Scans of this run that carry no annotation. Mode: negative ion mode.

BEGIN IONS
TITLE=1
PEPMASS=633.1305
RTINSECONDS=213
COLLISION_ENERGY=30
225.1134 5
305.0697 100
327.0522 19
END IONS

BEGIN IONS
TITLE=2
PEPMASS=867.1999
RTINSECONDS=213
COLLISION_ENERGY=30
304.8782 10
305.0692 41
513.1049 33
675.1384 100
705.1698 23
858.7357 23
867.2009 99
END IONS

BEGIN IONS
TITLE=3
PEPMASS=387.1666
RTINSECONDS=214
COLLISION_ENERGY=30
163.1121 100
END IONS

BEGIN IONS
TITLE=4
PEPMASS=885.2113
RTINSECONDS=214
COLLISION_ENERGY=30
173.0442 6
177.9800 10
191.0566 10
339.0500 35
353.0891 13
369.0825 21
531.1161 100
654.5078 2
723.1780 4
885.2158 13
END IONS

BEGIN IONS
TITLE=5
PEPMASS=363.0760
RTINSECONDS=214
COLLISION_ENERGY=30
173.8079 11
363.0747 100
END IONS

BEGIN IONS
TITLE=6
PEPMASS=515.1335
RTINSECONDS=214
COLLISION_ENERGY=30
161.0235 37
191.0565 100
281.0458 17
297.0761 14
305.0696 12
323.0797 41
341.0656 13
END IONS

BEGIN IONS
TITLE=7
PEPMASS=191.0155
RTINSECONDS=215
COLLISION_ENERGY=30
108.0193 50
109.0291 100
127.0393 73
END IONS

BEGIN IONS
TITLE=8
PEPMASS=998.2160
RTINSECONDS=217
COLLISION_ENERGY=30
248.9867 20
305.0710 15
306.2391 11
371.0233 100
465.1451 58
466.1454 34
519.0972 22
644.1247 61
725.1168 65
998.2139 83
END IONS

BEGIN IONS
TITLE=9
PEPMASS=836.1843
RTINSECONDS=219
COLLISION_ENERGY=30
191.0547 10
248.9865 20
305.0665 31
327.0338 27
371.0232 100
519.0975 9
531.1176 15
644.1245 15
836.1801 16
END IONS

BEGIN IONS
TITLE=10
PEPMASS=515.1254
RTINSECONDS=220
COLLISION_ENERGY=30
109.0288 11
161.0248 100
173.0459 24
179.0339 38
191.0568 83
281.0462 21
297.0774 17
323.0573 23
341.0662 18
471.1547 14
515.1203 16
END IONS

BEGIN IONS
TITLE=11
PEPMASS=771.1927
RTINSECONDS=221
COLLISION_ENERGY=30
239.0595 50
271.0181 2
300.0261 13
301.0338 6
531.1133 6
771.1993 100
END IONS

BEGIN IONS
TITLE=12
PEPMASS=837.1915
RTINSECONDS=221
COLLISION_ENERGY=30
225.1103 2
305.0698 100
531.1197 1
END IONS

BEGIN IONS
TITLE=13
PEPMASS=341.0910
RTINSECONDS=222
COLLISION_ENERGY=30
122.9742 11
137.0236 11
138.9710 12
150.9716 10
180.9823 18
241.0049 12
341.0900 100
END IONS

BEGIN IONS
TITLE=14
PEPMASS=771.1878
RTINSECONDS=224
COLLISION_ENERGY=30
239.0593 100
300.0239 12
301.0387 7
339.0512 8
407.0365 5
531.1118 5
609.1523 1
652.1951 3
END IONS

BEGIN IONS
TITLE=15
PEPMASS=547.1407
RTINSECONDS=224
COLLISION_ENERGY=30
135.0440 14
161.0236 11
173.0452 21
179.0343 19
191.0557 100
193.0493 7
207.0491 4
229.0148 5
283.0257 4
284.0314 13
295.0620 5
335.0757 6
339.0529 13
353.0877 16
385.1168 3
END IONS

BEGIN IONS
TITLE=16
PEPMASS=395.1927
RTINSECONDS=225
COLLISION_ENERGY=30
123.7114 45
159.0451 100
END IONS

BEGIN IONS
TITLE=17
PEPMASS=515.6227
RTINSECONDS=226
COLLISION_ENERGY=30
109.0305 2
111.0447 2
133.0298 2
135.0444 28
136.0478 10
137.0251 2
155.0344 11
156.0375 2
161.0238 18
162.0276 8
173.0450 100
174.0483 41
179.0346 85
180.0380 30
191.0556 63
192.0596 19
203.0352 2
211.0764 2
255.0640 2
335.0769 8
336.0805 9
353.0879 13
354.0934 18
END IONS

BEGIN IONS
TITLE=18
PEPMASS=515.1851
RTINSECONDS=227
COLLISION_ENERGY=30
111.0444 1
133.0291 1
134.0366 1
135.0447 29
137.0240 3
155.0345 6
161.0241 11
173.0452 61
179.0347 96
191.0559 100
335.0773 7
353.0880 22
END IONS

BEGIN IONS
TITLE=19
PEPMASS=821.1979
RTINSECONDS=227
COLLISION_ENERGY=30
225.1124 2
255.0815 2
305.0703 100
305.1074 6
353.0878 5
354.0879 3
515.1188 16
515.4380 1
516.1234 3
547.0853 1
548.1006 3
END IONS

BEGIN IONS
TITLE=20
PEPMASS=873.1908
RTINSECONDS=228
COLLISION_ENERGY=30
135.0410 1
173.0444 3
179.0378 1
191.0550 4
335.0761 2
339.0484 2
353.0883 100
515.1200 61
516.0787 1
516.1263 8
END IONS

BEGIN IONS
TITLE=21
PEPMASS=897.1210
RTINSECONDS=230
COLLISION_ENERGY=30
300.9350 1
300.9583 1
300.9785 1
301.0353 94
350.6848 1
353.0880 3
380.9923 100
381.1335 1
515.1199 12
516.1251 4
END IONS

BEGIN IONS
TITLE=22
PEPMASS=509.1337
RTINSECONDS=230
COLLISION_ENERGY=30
259.0131 100
353.0839 74
369.1583 56
END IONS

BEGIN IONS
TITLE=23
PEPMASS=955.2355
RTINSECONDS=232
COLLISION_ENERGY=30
353.0903 1
439.0118 1
439.1076 100
439.3119 1
515.1202 11
516.1213 4
END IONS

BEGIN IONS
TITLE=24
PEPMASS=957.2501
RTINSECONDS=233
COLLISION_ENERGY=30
227.1940 2
439.1098 7
440.1101 9
441.1228 100
515.1194 20
516.1277 7
END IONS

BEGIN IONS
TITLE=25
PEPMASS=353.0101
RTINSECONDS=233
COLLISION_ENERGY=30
109.0289 2
111.0442 10
127.0383 4
133.0291 3
134.0360 9
135.0447 94
155.0340 3
161.0234 8
173.0452 30
179.0348 38
191.0553 100
END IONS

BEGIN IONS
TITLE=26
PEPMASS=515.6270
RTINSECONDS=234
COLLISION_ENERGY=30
135.0446 18
136.0480 7
137.0243 2
155.0342 5
156.0374 1
161.0246 2
162.0274 2
173.0453 100
174.0486 34
179.0347 81
180.0380 38
191.0559 48
192.0590 17
203.0346 2
353.0874 15
354.0917 23
END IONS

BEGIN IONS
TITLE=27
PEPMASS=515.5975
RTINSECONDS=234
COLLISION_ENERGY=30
111.0451 1
134.0370 1
135.0445 23
136.0481 5
137.0242 3
155.0341 5
156.0382 1
161.0243 4
173.0452 100
174.0486 29
179.0346 82
180.0380 29
191.0556 47
192.0593 11
203.0350 2
353.0883 16
354.0916 17
END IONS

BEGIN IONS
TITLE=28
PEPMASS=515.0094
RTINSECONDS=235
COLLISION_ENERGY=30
135.0100 1
135.0446 22
137.0239 3
155.0346 5
161.0240 3
173.0453 100
179.0347 82
191.0559 45
203.0347 2
255.0664 1
353.0879 25
END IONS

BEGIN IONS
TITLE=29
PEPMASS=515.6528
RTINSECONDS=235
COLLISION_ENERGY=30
135.0447 17
136.0482 7
137.0242 3
155.0344 5
156.0382 1
161.0241 3
162.0273 1
173.0452 100
174.0487 39
179.0346 74
180.0383 38
191.0561 43
192.0594 17
203.0356 1
353.0884 15
354.0920 25
END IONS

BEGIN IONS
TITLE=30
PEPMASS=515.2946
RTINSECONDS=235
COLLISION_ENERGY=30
111.0447 1
135.0447 23
137.0241 3
155.0345 5
161.0238 3
173.0452 100
179.0347 81
191.0560 43
203.0353 2
353.0880 23
END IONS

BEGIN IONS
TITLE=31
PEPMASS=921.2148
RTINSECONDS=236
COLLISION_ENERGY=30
405.0867 100
505.1011 3
515.1201 7
516.1243 3
END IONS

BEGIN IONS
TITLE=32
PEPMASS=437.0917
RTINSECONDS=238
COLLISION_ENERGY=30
121.0307 3
122.0370 11
123.0449 2
136.0152 7
136.0551 6
137.0609 8
147.0446 9
150.0680 2
151.0395 20
209.0825 10
221.0821 12
230.9939 3
283.0942 2
295.0948 2
298.1212 8
312.1010 7
313.1462 4
327.1219 2
342.1118 28
357.1344 100
437.0927 29
END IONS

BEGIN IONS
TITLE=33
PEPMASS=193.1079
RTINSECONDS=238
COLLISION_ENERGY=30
104.0263 1
105.0341 3
106.0420 1
108.0212 2
115.0186 1
132.0213 15
133.0292 100
134.0369 12
161.0240 10
END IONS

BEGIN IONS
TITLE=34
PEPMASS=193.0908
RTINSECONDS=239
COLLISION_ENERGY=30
104.0264 1
105.0341 3
106.0421 1
108.0210 2
115.0185 2
132.0213 16
132.9977 1
133.0292 100
134.0369 13
161.0241 10
END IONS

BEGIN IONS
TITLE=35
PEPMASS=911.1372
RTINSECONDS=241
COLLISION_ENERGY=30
300.0284 2
314.9891 3
315.0513 27
395.0083 100
END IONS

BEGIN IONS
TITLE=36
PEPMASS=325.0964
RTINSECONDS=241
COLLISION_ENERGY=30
165.1273 53
183.1395 100
201.1485 44
209.1199 48
227.1282 76
243.1244 35
END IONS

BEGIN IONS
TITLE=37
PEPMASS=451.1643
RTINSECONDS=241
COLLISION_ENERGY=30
138.9702 1
150.9711 1
241.0022 5
256.9998 1
326.0804 1
338.0746 1
341.1025 2
353.1002 1
451.1644 100
END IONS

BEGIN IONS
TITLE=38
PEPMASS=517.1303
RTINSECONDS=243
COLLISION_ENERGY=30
111.0450 1
133.0292 9
134.0365 2
135.0447 13
136.0483 3
137.0509 1
155.0343 2
161.0241 100
173.0453 36
174.0481 13
175.0502 10
179.0346 28
180.0381 13
181.0394 8
191.0559 19
192.0583 6
193.0601 8
203.0355 1
269.1017 1
323.9453 1
343.0871 1
353.0892 2
354.0914 4
355.0923 8
431.1367 3
473.1448 11
END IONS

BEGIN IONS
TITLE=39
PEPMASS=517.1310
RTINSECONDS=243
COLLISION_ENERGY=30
132.0213 1
133.0292 10
134.0369 2
135.0451 10
136.0470 2
137.0218 1
137.0516 1
155.0347 1
156.0368 1
161.0242 100
161.1154 1
173.0452 29
174.0496 11
175.0507 6
179.0343 25
180.0382 9
181.0399 6
191.0559 13
192.0592 6
193.0607 6
203.0347 1
353.0870 2
354.0914 4
355.0935 7
431.1344 3
473.1464 11
485.1125 1
END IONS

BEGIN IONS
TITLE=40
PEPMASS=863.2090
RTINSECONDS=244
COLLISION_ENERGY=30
335.0191 2
347.0811 100
515.1236 1
701.1392 4
END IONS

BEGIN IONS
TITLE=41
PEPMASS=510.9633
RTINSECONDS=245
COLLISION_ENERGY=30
133.0294 7
135.0443 3
161.0243 100
162.0430 1
179.0360 8
204.0080 1
207.2576 2
281.0655 2
299.0532 1
313.0368 7
327.0520 1
335.0190 2
415.9787 4
415.9893 2
431.0064 43
END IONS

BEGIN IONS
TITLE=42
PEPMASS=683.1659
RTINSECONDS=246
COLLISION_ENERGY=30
173.0460 25
179.0337 4
191.0556 5
267.1210 5
441.1768 100
515.1233 5
521.1777 3
603.2114 14
639.2869 3
683.1646 58
END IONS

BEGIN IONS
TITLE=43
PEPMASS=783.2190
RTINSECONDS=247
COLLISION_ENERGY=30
205.0495 1
267.0912 100
327.0868 2
371.0742 1
515.1175 1
END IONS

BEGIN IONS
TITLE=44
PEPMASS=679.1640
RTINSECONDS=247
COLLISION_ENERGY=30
135.0456 6
161.0232 2
173.0448 31
177.0193 11
179.0346 38
180.0386 2
181.0402 2
191.0569 10
292.1482 3
311.0565 9
335.0758 5
343.0823 36
353.0882 33
353.1395 2
353.4145 2
354.0915 23
355.0927 23
485.1100 13
515.1178 5
516.1241 10
517.1340 100
557.8771 1
END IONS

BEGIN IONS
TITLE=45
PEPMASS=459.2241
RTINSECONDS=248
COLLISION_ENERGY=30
161.0244 79
161.0455 64
267.0880 100
371.2094 78
END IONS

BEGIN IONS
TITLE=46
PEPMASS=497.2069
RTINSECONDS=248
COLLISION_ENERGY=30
129.0187 2
132.0211 1
133.0298 6
134.0375 2
135.0451 3
161.0236 49
161.1358 1
168.9791 2
177.0406 18
179.0346 6
194.9943 1
213.0052 2
241.0031 2
256.9972 25
314.0423 3
381.0927 1
416.9916 8
453.1741 6
497.2065 100
END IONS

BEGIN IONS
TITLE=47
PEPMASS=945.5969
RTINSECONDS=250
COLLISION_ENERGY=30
267.0910 100
395.0080 2
409.0259 1
END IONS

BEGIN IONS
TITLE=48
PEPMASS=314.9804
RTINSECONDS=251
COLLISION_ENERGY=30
108.0215 4
109.0284 3
121.0289 44
124.0167 5
139.0396 5
148.0149 5
149.0231 5
149.9957 16
151.0029 11
163.0038 6
165.0190 100
178.0247 2
184.8961 2
192.0066 6
199.0399 5
216.0453 3
226.0267 4
227.0311 3
228.0431 4
243.0333 5
244.0371 10
255.0292 4
259.0607 5
269.0442 1
271.0250 9
283.0242 4
300.0282 21
END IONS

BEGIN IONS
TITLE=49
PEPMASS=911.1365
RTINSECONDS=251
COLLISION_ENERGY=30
314.9461 1
314.9739 1
314.9934 1
315.0512 83
395.0084 100
END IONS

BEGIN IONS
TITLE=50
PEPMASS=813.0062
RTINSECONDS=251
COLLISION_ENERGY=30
267.0918 48
313.9792 3
315.0512 100
316.0518 3
395.0095 63
416.9905 36
637.5001 4
END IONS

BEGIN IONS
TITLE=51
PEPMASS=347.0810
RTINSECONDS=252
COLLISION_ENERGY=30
100.3493 100
END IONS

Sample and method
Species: Ipomoea batatas
Acquired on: Shimadzu LCMS-9030
Preparation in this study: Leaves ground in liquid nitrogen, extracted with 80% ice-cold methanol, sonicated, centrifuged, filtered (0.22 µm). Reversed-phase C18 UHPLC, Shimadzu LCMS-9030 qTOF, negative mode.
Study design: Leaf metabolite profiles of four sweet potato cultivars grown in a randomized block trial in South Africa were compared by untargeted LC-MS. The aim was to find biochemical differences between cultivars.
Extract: 80% methanol
Method: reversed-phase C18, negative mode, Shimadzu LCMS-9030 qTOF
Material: leaves
Strain: Atacama
Title: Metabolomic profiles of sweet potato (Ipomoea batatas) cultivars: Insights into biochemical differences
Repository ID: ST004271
